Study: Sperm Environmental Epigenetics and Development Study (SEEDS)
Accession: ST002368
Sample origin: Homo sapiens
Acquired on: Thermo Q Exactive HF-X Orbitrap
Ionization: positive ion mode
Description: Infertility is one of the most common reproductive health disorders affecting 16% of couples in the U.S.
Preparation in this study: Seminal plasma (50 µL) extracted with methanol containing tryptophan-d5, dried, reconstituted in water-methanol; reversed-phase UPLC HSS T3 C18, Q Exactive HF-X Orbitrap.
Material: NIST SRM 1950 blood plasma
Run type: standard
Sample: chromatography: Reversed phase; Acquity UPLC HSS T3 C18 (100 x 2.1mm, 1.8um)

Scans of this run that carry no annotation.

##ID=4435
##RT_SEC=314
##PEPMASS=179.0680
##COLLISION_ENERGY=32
165.071/6.5
164.950/6.4
161.012/63.5
160.954/4.0
151.027/7.6
150.968/15.1
136.953/10.7
133.017/28.7
132.980/16.7
132.958/33.5
118.943/19.9
116.963/13.0
115.007/11.7
111.024/6.3
104.984/7.8
104.963/26.8
104.948/4.3
102.970/14.4
102.948/6.0
90.948/21.2
88.968/6.8
88.932/4.4
86.954/4.2
84.960/100.0
74.953/8.3
72.938/18.1
56.965/7.1
56.942/6.7

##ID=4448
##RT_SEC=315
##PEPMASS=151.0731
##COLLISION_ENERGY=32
136.989/4.1
136.953/4.2
132.958/17.6
122.974/8.1
119.019/4.5
118.979/12.7
118.943/25.5
106.943/2.1
104.963/100.0
102.948/13.5
101.008/2.8
100.932/10.7
90.948/21.3
89.940/6.0
88.968/52.0
88.932/10.2
86.953/25.4
84.959/2.3
74.953/25.4
72.937/35.3
56.942/20.1

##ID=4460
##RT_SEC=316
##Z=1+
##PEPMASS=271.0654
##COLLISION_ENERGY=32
256.908/23.9
252.173/7.3
228.912/11.8
213.060/37.0
203.887/7.5
203.011/8.3
201.915/8.5
200.919/20.7
171.014/100.0
144.998/79.0
130.983/25.0
84.960/15.3
80.945/9.1

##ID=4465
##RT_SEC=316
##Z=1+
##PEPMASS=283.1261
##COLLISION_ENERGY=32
283.124/100.0
268.984/43.3
268.924/35.2
267.002/16.1
265.117/19.6
250.967/9.4
226.007/8.8
170.991/12.5
154.086/27.8
152.033/35.8

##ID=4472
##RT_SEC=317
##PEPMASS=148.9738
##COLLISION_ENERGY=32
121.028/25.3
121.009/9.7
111.023/18.6
106.992/18.9
93.013/15.3
90.048/8.6
84.960/100.0

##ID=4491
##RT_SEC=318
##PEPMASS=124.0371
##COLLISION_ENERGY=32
124.039/100.0
122.023/2.8
112.039/10.0
111.023/51.2
109.966/2.8
97.007/6.5
96.043/19.1
93.012/10.4
92.950/3.1
92.900/9.7
82.073/3.1
59.930/2.6

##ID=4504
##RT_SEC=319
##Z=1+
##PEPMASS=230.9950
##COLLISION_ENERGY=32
217.032/100.0
203.021/66.4
199.021/80.4
198.984/78.2
192.911/70.9
188.925/44.9
185.006/48.8
184.968/35.6
174.899/65.8
171.013/29.4
154.997/39.2
136.904/61.8
84.960/94.5
81.984/26.6
57.070/40.8

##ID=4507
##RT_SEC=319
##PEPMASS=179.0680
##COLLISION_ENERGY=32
179.067/28.1
164.984/3.5
161.043/3.8
161.012/63.9
160.954/4.7
151.028/7.5
150.969/11.0
146.971/5.0
136.954/7.6
133.017/28.8
132.980/17.9
132.959/33.1
122.974/4.4
118.943/20.8
116.962/12.9
115.007/11.0
104.984/8.5
104.964/23.9
102.970/14.1
102.948/4.6
90.948/17.8
88.968/6.7
88.932/4.2
84.960/100.0
74.953/8.1
72.937/17.3
56.965/8.8
56.943/7.1

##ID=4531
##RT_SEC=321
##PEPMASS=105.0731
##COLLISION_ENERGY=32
105.070/13.8
103.055/2.4
102.948/10.1
91.940/2.1
91.058/15.1
90.948/37.6
88.933/3.2
86.953/9.7
79.054/2.5
73.047/15.3
72.937/100.0
61.085/3.9
60.081/4.1
56.942/11.7
55.935/4.1
53.039/2.4

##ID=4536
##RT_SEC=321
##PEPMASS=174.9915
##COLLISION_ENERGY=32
174.989/2.3
165.008/6.2
161.981/2.1
161.010/100.0
160.960/3.4
158.990/4.8
156.979/2.0
146.995/7.7
143.001/3.8
142.949/3.3
133.950/2.4
132.979/9.9
128.984/4.2
118.963/8.1
114.968/2.4
100.991/6.5
100.952/3.4
98.960/13.1
84.960/12.9
82.942/6.9
56.965/3.8

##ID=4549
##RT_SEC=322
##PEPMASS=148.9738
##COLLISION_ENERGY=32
121.029/31.3
121.009/13.7
111.023/23.0
106.992/23.1
93.013/17.5
84.960/100.0

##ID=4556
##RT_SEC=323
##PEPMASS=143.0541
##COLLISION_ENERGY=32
130.953/34.4
128.986/31.3
128.934/33.3
125.024/78.6
118.955/53.2
115.058/30.6
100.941/38.7
98.959/100.0
98.059/68.6
97.065/37.5
84.960/49.4
84.944/52.5
72.081/29.4
69.033/42.4

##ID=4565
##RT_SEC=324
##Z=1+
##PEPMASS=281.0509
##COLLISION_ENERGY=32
281.049/100.0
267.000/72.3
266.934/18.1
265.021/48.1
253.881/15.1
252.881/15.8
248.971/45.4
248.906/14.0
238.950/27.5
236.875/13.5
234.952/19.6
208.963/13.6
208.884/20.2
190.874/12.8
91.057/11.2
73.047/28.0
53.893/8.6

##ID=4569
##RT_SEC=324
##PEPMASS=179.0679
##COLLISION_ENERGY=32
179.067/31.0
161.012/74.5
159.013/4.4
151.029/6.6
150.968/13.3
146.973/5.2
136.954/11.8
133.017/30.3
132.980/18.6
132.959/29.4
118.943/24.1
116.964/12.3
115.007/12.2
106.944/4.2
105.034/9.2
104.984/10.9
104.963/24.2
104.949/4.9
102.970/11.6
102.947/6.2
90.948/20.9
88.969/4.6
86.955/4.3
84.960/100.0
74.953/8.5
72.937/21.8
56.965/11.9
56.943/6.5

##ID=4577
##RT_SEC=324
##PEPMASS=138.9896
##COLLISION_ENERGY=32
88.952/100.0
83.049/70.8
67.096/58.0
55.949/60.7

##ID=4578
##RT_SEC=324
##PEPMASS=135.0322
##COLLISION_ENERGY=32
107.085/3.8
107.049/3.4
106.964/4.1
104.948/9.0
102.970/2.9
93.070/2.6
92.948/3.0
91.940/4.4
87.100/9.2
86.097/2.3
84.960/100.0
58.943/4.5

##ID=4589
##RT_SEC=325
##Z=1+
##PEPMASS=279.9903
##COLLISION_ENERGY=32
279.990/5.2
248.901/2.3
224.001/2.2
221.080/4.4
205.991/2.2
162.055/3.7
149.024/5.5
144.101/2.5
134.060/2.1
105.034/100.0
91.054/2.9
85.028/32.2
60.081/3.2

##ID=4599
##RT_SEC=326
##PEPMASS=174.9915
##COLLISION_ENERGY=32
174.990/2.3
165.007/4.6
161.010/100.0
160.960/2.9
158.992/5.5
146.996/8.1
143.001/3.4
142.950/2.6
132.978/9.7
128.985/4.3
118.964/7.0
114.968/2.2
100.991/6.8
100.952/2.9
98.960/13.3
84.960/11.1
82.942/6.2
56.965/3.2

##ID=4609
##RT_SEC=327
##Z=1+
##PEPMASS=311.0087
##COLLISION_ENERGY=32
296.919/56.8
284.874/43.0
264.876/66.1
251.995/97.1
234.995/100.0
233.984/87.5
221.987/51.2
220.880/38.2
208.881/49.1
162.015/45.6
105.033/91.9

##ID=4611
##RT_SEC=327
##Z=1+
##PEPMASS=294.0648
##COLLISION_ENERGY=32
279.919/28.2
266.908/14.7
254.034/67.7
248.901/60.6
236.023/100.0
210.044/30.0
192.033/56.4
174.901/16.1
174.025/21.3
84.960/16.4

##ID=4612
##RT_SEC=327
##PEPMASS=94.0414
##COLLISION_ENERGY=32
94.041/100.0
73.104/2.4
67.055/3.9
66.047/11.0
53.039/4.7

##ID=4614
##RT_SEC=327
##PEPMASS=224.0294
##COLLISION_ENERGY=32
224.028/100.0
210.051/13.5
210.006/19.8
208.033/38.5
195.911/3.0
192.033/16.1
165.956/2.4
165.856/2.7
160.822/2.9
149.961/7.2
55.935/3.4

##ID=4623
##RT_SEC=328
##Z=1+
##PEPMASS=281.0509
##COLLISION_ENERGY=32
281.048/100.0
266.999/59.2
266.927/22.2
265.020/41.2
248.971/50.9
248.906/18.7
236.876/14.8
235.869/11.0
208.883/15.0
159.858/10.4
106.037/36.6
105.034/32.7
73.048/24.9

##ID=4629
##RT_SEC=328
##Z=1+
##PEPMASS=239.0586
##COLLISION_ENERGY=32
227.070/5.4
227.022/30.2
225.046/100.0
224.968/14.8
224.927/6.0
209.067/8.5
209.021/4.6
208.977/5.7
207.031/5.5
206.959/9.0
181.046/5.4
176.949/5.8
89.058/8.5
84.959/9.3
81.069/4.5
73.046/8.6

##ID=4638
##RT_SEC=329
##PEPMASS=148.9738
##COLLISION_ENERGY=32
145.180/10.1
132.887/9.0
121.028/36.3
121.010/11.2
111.022/16.4
106.992/19.1
93.013/11.8
84.960/100.0
78.997/15.0

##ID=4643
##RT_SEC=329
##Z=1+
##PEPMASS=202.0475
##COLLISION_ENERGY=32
202.048/89.8
174.052/100.0
160.014/56.5
84.960/36.6

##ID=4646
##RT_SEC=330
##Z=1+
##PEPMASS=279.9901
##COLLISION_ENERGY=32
248.902/27.3
149.024/100.0
105.034/54.4
66.857/14.2

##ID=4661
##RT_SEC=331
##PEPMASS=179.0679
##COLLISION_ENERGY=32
179.067/30.9
161.012/66.4
160.954/3.4
159.014/4.4
151.028/8.0
150.969/12.6
147.965/3.3
136.954/9.5
133.017/29.5
132.980/15.4
132.959/33.3
118.943/19.1
116.964/11.4
115.008/9.8
104.985/10.8
104.963/21.5
102.969/11.0
102.948/6.1
100.932/4.6
90.948/19.9
88.968/5.7
88.932/4.9
86.954/4.6
84.960/100.0
74.953/12.4
72.937/20.4
56.965/8.1
56.942/7.1

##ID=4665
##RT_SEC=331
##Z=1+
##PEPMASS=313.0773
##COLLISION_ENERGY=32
299.140/2.4
299.062/100.0
298.983/3.0
297.045/4.7
283.032/14.6
281.050/18.8
267.000/3.5
265.022/5.4
149.024/8.5
91.054/17.4
73.047/2.1

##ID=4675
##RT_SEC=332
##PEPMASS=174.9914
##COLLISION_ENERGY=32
174.990/2.2
165.008/5.3
161.982/2.4
161.010/100.0
160.960/4.2
160.015/2.4
158.991/6.0
146.995/8.8
143.001/3.5
142.951/4.2
132.979/10.4
128.985/4.2
118.964/8.3
114.969/2.9
100.991/4.2
100.953/3.2
98.960/14.3
84.960/13.0
82.942/6.8
56.965/3.1

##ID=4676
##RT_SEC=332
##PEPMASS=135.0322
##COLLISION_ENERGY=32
107.085/3.2
107.049/2.9
106.964/6.2
104.948/7.8
102.970/4.1
93.070/2.1
92.948/2.5
91.940/4.6
88.953/2.2
87.100/8.1
84.960/100.0
58.943/3.8

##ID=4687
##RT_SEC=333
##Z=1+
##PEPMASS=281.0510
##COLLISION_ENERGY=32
266.998/91.5
266.923/65.3
265.020/68.9
253.878/29.2
252.880/24.5
248.969/100.0
248.904/43.5
238.951/35.8
236.920/25.8
236.872/25.2
234.956/30.4
218.278/24.5
208.883/26.3
190.871/21.5
137.847/18.8
91.057/23.7
73.047/56.8

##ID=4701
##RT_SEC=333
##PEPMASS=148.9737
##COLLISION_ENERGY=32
121.029/26.3
111.024/20.5
106.991/16.0
101.963/8.3
93.013/12.1
84.960/100.0
78.107/10.3

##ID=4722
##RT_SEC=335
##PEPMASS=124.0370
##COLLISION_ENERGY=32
124.039/100.0
112.039/11.3
111.023/52.3
109.966/5.4
108.940/3.1
106.029/3.1
97.007/6.0
96.941/2.4
96.066/2.6
96.043/19.6
95.060/2.6
93.012/10.4
92.901/10.1
82.073/5.0
81.069/2.6
78.997/5.3
59.930/4.7

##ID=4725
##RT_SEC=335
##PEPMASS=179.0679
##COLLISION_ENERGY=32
179.065/37.1
165.051/15.2
164.951/4.5
161.012/77.5
160.952/4.6
151.028/7.8
150.969/12.2
146.972/7.2
136.954/7.9
133.017/32.5
132.979/17.8
132.958/35.2
122.973/4.7
118.943/21.0
116.962/14.0
115.007/13.2
104.984/13.0
104.963/19.3
102.970/12.3
102.948/7.8
90.947/23.4
88.968/5.4
88.932/5.6
84.960/100.0
74.953/9.0
72.937/23.6
56.965/8.8
56.943/5.5

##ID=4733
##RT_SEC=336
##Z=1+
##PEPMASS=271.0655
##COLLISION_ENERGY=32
260.078/2.9
256.907/9.0
213.060/26.6
200.917/5.2
145.024/4.4
144.998/100.0
130.982/12.3
126.986/4.4
116.967/3.7
112.971/4.4
84.959/3.6
69.070/7.0

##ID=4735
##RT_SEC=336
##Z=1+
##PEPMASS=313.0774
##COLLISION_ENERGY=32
299.062/100.0
297.044/6.1
283.030/11.8
281.050/23.0
265.019/6.1
149.023/11.7
91.054/20.1
57.070/2.4

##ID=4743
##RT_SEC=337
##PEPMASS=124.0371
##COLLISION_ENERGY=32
124.039/100.0
112.040/13.0
111.023/53.6
109.966/3.7
108.941/3.6
107.944/2.7
106.026/2.6
97.007/8.8
96.042/18.1
95.061/3.4
94.026/2.9
93.012/10.8
92.950/3.0
92.900/9.4
91.902/2.6
78.997/2.9
59.930/2.7

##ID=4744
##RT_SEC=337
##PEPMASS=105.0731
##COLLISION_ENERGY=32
105.070/14.3
103.055/2.0
102.948/9.4
91.058/18.1
90.948/36.5
88.932/3.0
86.953/8.9
74.953/2.5
73.047/15.6
72.937/100.0
61.084/3.6
60.081/2.9
59.069/2.1
56.943/11.3
55.935/3.1
53.039/2.9

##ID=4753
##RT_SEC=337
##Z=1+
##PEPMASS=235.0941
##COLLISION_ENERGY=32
235.094/100.0
220.987/25.3
220.907/13.4
207.055/9.3
204.986/8.3
202.893/11.2
192.914/11.5
190.969/10.2
189.044/13.0
163.028/9.7
148.991/13.3
143.018/8.4
132.995/11.1
130.980/26.2
118.980/10.7
104.964/49.8
90.948/14.0
88.969/19.8
84.960/22.1
72.937/19.7
57.070/12.1

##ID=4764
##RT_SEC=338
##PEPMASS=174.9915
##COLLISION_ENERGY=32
165.006/2.4
161.981/3.0
161.010/100.0
160.979/2.1
160.960/3.5
158.994/5.4
146.995/9.1
143.000/6.5
142.949/4.9
132.979/8.0
128.985/5.8
118.963/5.7
114.968/4.0
100.991/6.0
100.953/3.1
98.973/2.1
98.960/16.7
84.960/10.7
82.941/6.5
62.982/2.3
56.965/2.3

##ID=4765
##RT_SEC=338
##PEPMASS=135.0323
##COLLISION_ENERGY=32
107.086/2.9
107.049/3.3
106.963/5.0
104.948/8.9
102.970/3.6
91.941/6.8
88.953/2.9
87.100/9.8
86.096/2.1
84.960/100.0
58.943/5.2

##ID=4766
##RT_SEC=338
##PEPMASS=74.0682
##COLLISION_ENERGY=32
59.073/30.4
58.065/31.6
57.045/12.4
57.034/55.9
56.058/86.1
56.050/100.0

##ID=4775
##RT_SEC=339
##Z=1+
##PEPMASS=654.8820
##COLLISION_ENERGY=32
519.786/93.6
491.020/78.8
446.218/84.0
444.697/74.4
409.210/84.8
396.911/74.9
389.226/87.2
375.374/80.8
329.827/84.8
325.756/80.3
305.998/76.7
302.141/86.5
301.305/81.6
284.799/84.5
241.047/81.9
234.930/74.3
203.770/100.0
152.901/79.7
147.967/79.4
144.817/83.4
139.891/77.0
114.081/79.8
99.063/77.7
89.046/83.2
88.057/81.2
84.058/96.9
72.934/79.4
62.048/73.4

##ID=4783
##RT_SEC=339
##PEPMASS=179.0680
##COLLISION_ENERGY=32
179.065/34.2
161.012/73.7
160.957/5.3
159.016/3.6
151.029/8.0
150.968/14.8
146.972/9.2
136.954/9.2
133.017/30.7
132.980/17.6
132.959/30.4
122.974/5.5
118.943/19.2
116.964/12.7
115.007/9.7
108.958/3.5
104.984/9.9
104.963/22.5
102.971/15.6
102.947/5.9
90.948/19.9
88.932/5.7
86.954/3.8
84.960/100.0
74.953/11.4
72.937/23.0
56.965/8.2
56.942/6.5

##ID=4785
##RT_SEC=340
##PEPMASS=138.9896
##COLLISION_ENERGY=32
95.087/100.0
83.049/95.7
50.266/77.9

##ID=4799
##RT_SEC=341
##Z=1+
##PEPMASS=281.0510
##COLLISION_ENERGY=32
266.995/100.0
266.934/30.3
265.022/75.2
253.881/21.5
248.971/74.7
248.905/34.2
238.954/29.0
234.952/45.6
208.883/33.4
190.872/28.6
106.062/15.9
91.058/15.4
73.047/37.1

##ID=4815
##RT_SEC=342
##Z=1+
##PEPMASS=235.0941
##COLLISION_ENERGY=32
235.092/100.0
220.984/12.1
207.054/7.4
190.970/5.8
189.044/5.4
163.028/3.9
104.964/5.8
84.960/8.2
57.070/4.0

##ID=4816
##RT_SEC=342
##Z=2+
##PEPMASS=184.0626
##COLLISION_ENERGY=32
258.042/7.3
221.047/10.1
203.035/40.5
201.923/10.2
170.047/18.3
168.047/5.7
166.051/6.0
161.537/9.4
161.042/54.3
158.014/9.7
152.970/7.1
152.532/15.9
152.037/45.8
151.966/6.3
147.536/25.7
147.043/6.1
144.998/7.9
144.002/7.5
142.018/11.3
140.003/11.8
138.531/21.8
138.038/22.4
122.018/7.3
110.694/5.7
106.964/10.8
98.060/7.1
91.054/100.0
56.965/7.0

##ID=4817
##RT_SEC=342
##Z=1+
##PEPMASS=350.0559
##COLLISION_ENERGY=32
276.056/25.3
274.040/100.0
273.977/11.8
260.078/15.3

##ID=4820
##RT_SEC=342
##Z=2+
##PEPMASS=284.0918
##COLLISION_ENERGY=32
357.881/40.5
286.013/100.0
226.103/28.5
195.255/35.5
181.304/28.1
94.725/28.9
91.054/42.1
51.975/27.4
50.495/25.3
